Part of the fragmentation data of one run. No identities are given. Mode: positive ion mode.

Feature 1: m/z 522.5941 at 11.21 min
strong (>30%): 522.592
medium (5-30%): 90.958 131.055 254.275 268.298 271.312 282.307 320.866 520.573
weak (<5%): 134.988 200.848 207.103 226.248 237.035 255.259 326.344 329.245 492.543

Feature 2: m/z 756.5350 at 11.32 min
strong (>30%): 184.063 756.539
medium (5-30%): 150.112 158.954 216.912 219.149 233.172 257.120 270.882 273.069 283.251 293.704 320.139 321.149 406.745 491.940 496.390 523.356

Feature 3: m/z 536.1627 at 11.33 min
strong (>30%): 281.044 282.272 299.055 300.056
medium (5-30%): 149.032 167.044 225.034 254.272 283.274 283.314 301.058 338.331 344.970 345.972 359.020 415.039 418.026 492.545

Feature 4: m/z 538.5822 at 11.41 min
strong (>30%): 176.053 254.274 282.275 299.298 536.568
medium (5-30%): 89.042 190.016 216.908 226.938 254.247 262.240 281.280 281.288 283.279 299.054 301.051 536.486 536.603

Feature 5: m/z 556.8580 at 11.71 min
strong (>30%): 80.930 110.055 117.074 138.091 158.952 158.979 176.056 190.238 216.916 226.942 234.934 243.841 257.060 288.998 320.916 354.167 367.185 494.577

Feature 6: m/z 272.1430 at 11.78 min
strong (>30%): 148.072
medium (5-30%): 139.067 145.062 149.076 157.047 158.083 159.142 166.919 174.062 175.090 184.108 190.109 191.092 203.049 213.106 214.090 230.135 231.113

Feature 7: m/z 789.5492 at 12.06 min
strong (>30%): 789.551
medium (5-30%): 162.039 184.067 190.000 226.942 245.218 262.944 279.081 287.965 298.092 336.882 350.998 353.159 355.141 390.117 580.444 672.846 731.526

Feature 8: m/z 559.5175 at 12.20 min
strong (>30%): 90.957 216.914 559.509
medium (5-30%): 98.051 106.932 158.949 196.856 210.891 211.206 217.033 218.905 226.945 227.057 233.024 253.930 311.884 343.220 346.909

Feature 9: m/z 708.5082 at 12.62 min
strong (>30%): 495.264 551.326 552.327 607.388 663.454 664.456 665.458
medium (5-30%): 132.088 226.948 244.947 373.250 411.119 411.934 439.190 496.265 608.390 610.396 687.433

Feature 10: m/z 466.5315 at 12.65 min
strong (>30%): 466.530
medium (5-30%): 85.081 134.007 134.990 147.000 158.959 171.926 176.056 202.984 206.889 214.058 216.907 226.947 242.279 242.926 268.281 273.253 464.280

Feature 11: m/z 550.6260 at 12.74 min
strong (>30%): 550.623
medium (5-30%): 104.990 123.062 133.966 162.033 162.911 208.879 211.035 216.906 222.962 226.941 252.866 254.278 270.300 282.318 298.333 301.137 508.550

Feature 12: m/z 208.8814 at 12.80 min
strong (>30%): 150.051
medium (5-30%): 80.924 88.868 105.051 107.051 124.072 124.118 148.074 150.090 151.058 165.101 166.082 166.121 167.099 168.092 169.047 189.006 191.075

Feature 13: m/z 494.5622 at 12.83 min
strong (>30%): 494.563
medium (5-30%): 270.272 270.307
weak (<5%): 90.958 132.976 134.001 162.984 171.979 184.872 192.099 221.964 230.002 233.015 238.071 242.273 244.062 254.273 478.664

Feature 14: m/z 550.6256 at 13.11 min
strong (>30%): 550.631
medium (5-30%): 82.922 134.993 158.954 186.968 200.937 212.031 214.982 218.910 226.946 230.987 310.833 312.110 327.189 337.091 425.128 481.261 508.557

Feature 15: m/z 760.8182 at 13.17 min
strong (>30%): 184.062 226.943
medium (5-30%): 146.969 162.037 185.062 218.906 219.199 314.858 320.851 334.827 352.890 354.891 362.916 421.087 460.770 507.865 522.870 670.449

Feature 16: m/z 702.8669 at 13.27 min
strong (>30%): 184.062 226.943
medium (5-30%): 111.073 155.001 158.950 185.061 226.985 266.289 267.956 296.861 308.280 337.270 339.289 359.119 362.917 364.253 365.085 418.143

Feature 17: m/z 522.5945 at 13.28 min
strong (>30%): 522.591
medium (5-30%): 141.150 163.005 184.882 190.913 205.086 225.087 226.943 252.876 255.123 270.298 285.293 291.016 301.006 334.137 357.809 375.050 466.249

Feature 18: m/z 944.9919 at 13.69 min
strong (>30%): 944.987
medium (5-30%): 122.041 180.837 182.079 311.151 445.222 468.251 490.226 538.135 589.719 646.925 668.736 678.865 746.753 762.745 801.209 837.666 844.937

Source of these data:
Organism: Homo sapiens
Acquired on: maXis
Preparation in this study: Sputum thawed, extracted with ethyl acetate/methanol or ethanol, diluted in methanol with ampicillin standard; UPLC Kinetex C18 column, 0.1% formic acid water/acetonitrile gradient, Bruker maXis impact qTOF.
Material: sputum
Method: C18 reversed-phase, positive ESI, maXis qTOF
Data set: Cross Sectional CF Sputum Samples
